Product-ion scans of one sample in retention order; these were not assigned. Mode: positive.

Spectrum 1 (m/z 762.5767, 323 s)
184.0732 (15), 704.5228 (100), 762.5764 (23)

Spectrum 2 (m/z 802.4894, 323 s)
184.0734 (100), 282.0380 (6), 349.2717 (4), 364.2977 (4), 450.3013 (8), 476.3259 (5), 521.4579 (12), 548.2669 (5), 574.2870 (21), 617.4509 (7), 618.4719 (4), 619.4657 (18), 683.4008 (5), 704.5319 (8), 742.4649 (39), 743.4443 (23), 784.5590 (8), 784.5970 (12), 799.9517 (4), 800.0202 (7)

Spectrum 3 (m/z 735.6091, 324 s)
184.0732 (25), 549.4868 (16), 550.4918 (98), 677.5582 (100)

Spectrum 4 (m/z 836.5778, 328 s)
184.0720 (3), 494.4958 (6), 512.5055 (13), 649.5223 (13), 650.5243 (18), 651.5265 (100), 754.5333 (4), 778.5395 (19)

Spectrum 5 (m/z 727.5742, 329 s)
146.9795 (10), 184.0732 (100), 522.4597 (15), 543.4334 (12), 544.4433 (53), 667.4323 (10), 668.4340 (98), 704.5277 (5)

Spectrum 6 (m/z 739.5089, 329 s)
184.0714 (31), 550.4913 (4), 693.4509 (3), 726.5066 (16), 730.5372 (100), 731.5376 (95), 739.5184 (23)

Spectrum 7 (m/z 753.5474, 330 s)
146.9813 (11), 184.0728 (4), 547.4741 (4), 548.4760 (21), 569.4532 (13), 570.4579 (75), 693.4466 (12), 694.4504 (100), 730.5417 (7), 751.1244 (4)

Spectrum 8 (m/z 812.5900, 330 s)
184.0730 (13), 626.5225 (4), 627.5239 (24), 754.5387 (100)

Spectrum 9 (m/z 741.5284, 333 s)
184.0726 (19), 547.4704 (4), 558.4859 (24), 569.4567 (13), 682.4763 (48), 693.4478 (15), 730.5388 (100), 731.5398 (6)

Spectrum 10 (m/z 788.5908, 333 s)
184.0735 (14), 730.5400 (100), 788.5932 (21)

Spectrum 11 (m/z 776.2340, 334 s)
184.0723 (29), 223.0627 (6), 266.9998 (6), 281.0495 (11), 297.0842 (5), 341.0182 (12), 355.0688 (30), 371.1020 (28), 415.0473 (2), 429.0863 (17), 445.1200 (18), 503.1039 (13), 519.1340 (2), 522.3439 (3), 576.5039 (2), 593.4497 (15), 717.4424 (20), 718.5392 (51), 726.5096 (2), 730.5370 (51), 731.5042 (2), 731.5388 (4), 741.2011 (14), 776.2344 (100)

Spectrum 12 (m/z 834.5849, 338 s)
184.0723 (14), 563.3580 (4), 647.4486 (4), 649.5203 (100), 675.4801 (5), 676.4520 (4), 704.4850 (3), 752.5236 (10)

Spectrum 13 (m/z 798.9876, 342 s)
184.0742 (100), 339.2918 (67), 340.2892 (4), 361.2653 (4), 363.2895 (52), 391.2835 (22), 459.2357 (19), 459.2648 (14), 459.2840 (7), 460.2484 (38), 613.5209 (83), 614.5257 (50), 615.4725 (8), 615.4987 (9), 740.5184 (15), 780.5477 (57), 781.5451 (9)

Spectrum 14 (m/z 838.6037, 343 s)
184.0727 (11), 780.5566 (100), 838.6048 (31)

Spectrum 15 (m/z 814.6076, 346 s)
184.0724 (11), 756.5523 (100), 814.6029 (34)

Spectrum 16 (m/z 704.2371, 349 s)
86.0973 (3), 124.9995 (6), 184.0726 (100), 185.0754 (28), 686.5689 (8), 702.3263 (4)

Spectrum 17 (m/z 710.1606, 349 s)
86.0952 (3), 125.0016 (5), 184.0723 (100), 185.0751 (45), 186.0783 (35), 187.0801 (16), 526.4991 (7), 650.5162 (10), 651.5353 (7), 706.5344 (36), 706.5778 (3), 708.2727 (5), 708.5432 (10)

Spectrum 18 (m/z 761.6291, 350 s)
184.0731 (21), 576.5042 (3), 703.5766 (100)

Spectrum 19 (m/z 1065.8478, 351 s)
184.0754 (16), 542.4865 (14), 666.4975 (13), 703.5554 (28), 703.5829 (100), 704.5612 (8), 704.5856 (7), 706.5630 (18), 707.5508 (16), 725.5331 (34), 725.5552 (60), 725.5898 (38), 726.5773 (4), 1065.8391 (39)

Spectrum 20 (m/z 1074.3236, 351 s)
184.0730 (6), 703.5522 (24), 703.5927 (3), 703.6245 (5), 704.5776 (3), 706.5350 (15), 706.5665 (2), 722.5369 (5), 722.5596 (5), 723.0577 (13), 728.5222 (19), 729.5078 (5), 729.5496 (11), 730.5107 (5), 730.5279 (3), 1074.3159 (100)

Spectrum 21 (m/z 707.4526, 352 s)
86.0977 (5), 124.9998 (11), 184.0726 (100), 184.8561 (6), 184.9619 (7), 185.0749 (41), 469.3127 (3), 497.3443 (3), 524.4754 (3), 705.2867 (17)

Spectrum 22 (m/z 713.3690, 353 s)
184.0748 (8), 523.4662 (4), 524.4813 (17), 530.5028 (4), 571.4583 (8), 571.4738 (6), 572.4764 (100), 573.4777 (5), 573.4979 (8), 654.4791 (11), 696.4321 (5), 703.5592 (7), 703.5912 (8), 706.5401 (22), 707.5349 (5), 707.5583 (12)

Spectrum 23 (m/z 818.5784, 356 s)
184.0719 (13), 219.1749 (1), 339.2898 (20), 365.3047 (22), 629.5524 (2), 733.5581 (1), 760.5793 (1), 783.5542 (2), 801.5676 (8), 818.5724 (100)

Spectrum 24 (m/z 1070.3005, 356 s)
184.0719 (14), 706.5339 (100), 707.5573 (9), 728.5105 (100), 729.5230 (9), 754.5474 (21), 1070.3024 (46)

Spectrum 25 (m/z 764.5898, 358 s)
184.0724 (18), 337.2747 (7), 579.5250 (11), 623.5027 (91), 706.5399 (100)

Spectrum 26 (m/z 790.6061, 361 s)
184.0730 (14), 369.3519 (6), 732.5546 (100), 790.6070 (18)

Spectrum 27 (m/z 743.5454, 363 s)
184.0729 (16), 549.4907 (3), 571.4670 (8), 602.5114 (3), 695.4642 (14), 732.5498 (100), 733.5630 (3), 743.5426 (36)

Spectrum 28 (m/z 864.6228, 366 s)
184.0723 (9), 284.2942 (3), 522.5211 (49), 540.5333 (95), 604.5373 (3), 679.5552 (8), 702.5900 (4), 806.5651 (92), 864.6321 (100)

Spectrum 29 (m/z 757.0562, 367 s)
124.9996 (4), 146.9818 (5), 184.0725 (100), 185.0747 (8), 476.3157 (6), 571.4693 (8), 572.4694 (5), 573.4794 (6), 575.4920 (4), 597.4919 (5), 598.4728 (5), 598.5037 (3), 695.4518 (8), 696.4585 (7), 697.4639 (7), 721.4794 (14), 722.4761 (8), 732.5577 (61), 733.5582 (60), 754.5338 (79), 755.5386 (71), 757.0536 (45)

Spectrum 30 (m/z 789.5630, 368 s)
603.5326 (20), 604.5380 (100), 648.5055 (33)

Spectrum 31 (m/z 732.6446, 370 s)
86.0971 (4), 124.9995 (9), 184.0725 (100), 496.3395 (5), 730.2184 (11)

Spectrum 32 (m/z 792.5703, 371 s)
184.0717 (5), 603.5334 (100), 623.5052 (10), 651.5269 (9), 734.5606 (9), 775.5452 (8), 783.5658 (4), 784.5886 (5), 792.5677 (56)

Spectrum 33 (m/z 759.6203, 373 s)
86.0976 (5), 124.9999 (11), 184.0728 (100), 184.8560 (5), 184.9620 (7), 185.0750 (40), 576.5044 (3), 757.1508 (21)

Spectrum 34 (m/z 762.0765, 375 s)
124.9994 (5), 184.0731 (100), 185.0761 (43), 186.0765 (32), 187.0803 (5), 577.5193 (17), 620.5301 (6), 621.5294 (4), 759.1456 (3)

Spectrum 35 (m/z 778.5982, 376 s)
184.0728 (13), 339.2878 (1), 623.5030 (6), 637.5172 (26), 720.5566 (5), 778.5903 (100)

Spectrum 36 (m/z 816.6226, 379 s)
184.0728 (12), 631.5565 (9), 675.5298 (9), 758.5702 (100)

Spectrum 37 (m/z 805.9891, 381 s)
184.0724 (48), 185.0775 (5), 623.4849 (9), 623.5133 (12), 650.5226 (18), 746.5901 (4), 747.4996 (27), 747.5740 (100), 748.5883 (11), 784.5754 (7), 785.5729 (5), 786.5757 (3), 803.9896 (3)

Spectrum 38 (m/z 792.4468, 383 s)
649.5183 (14), 650.5230 (25), 651.5244 (100)

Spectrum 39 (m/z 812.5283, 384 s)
184.0723 (57), 185.0749 (15), 186.0760 (8), 341.3054 (8), 601.5167 (3), 627.5337 (100), 649.5180 (6), 671.5045 (38), 769.4750 (24)

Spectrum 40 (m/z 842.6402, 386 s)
184.0723 (11), 784.5831 (100), 842.6335 (19)

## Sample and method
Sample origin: Homo sapiens
Dose: 200 µM oleate for 24 h
Genotype: PNPLA3 I148M variant overexpression
Strain: HuH-7_Lok
Medium: delipidated serum DMEM
Material: HuH-7_Lok liver cell line cells
Treatment: BSA-oleate
Title: Metabolomics Workbench ST000679 - GNPS - Functional genomics study on Non Alcoholic fatty liver disease (NAFLD) - part II
MassIVE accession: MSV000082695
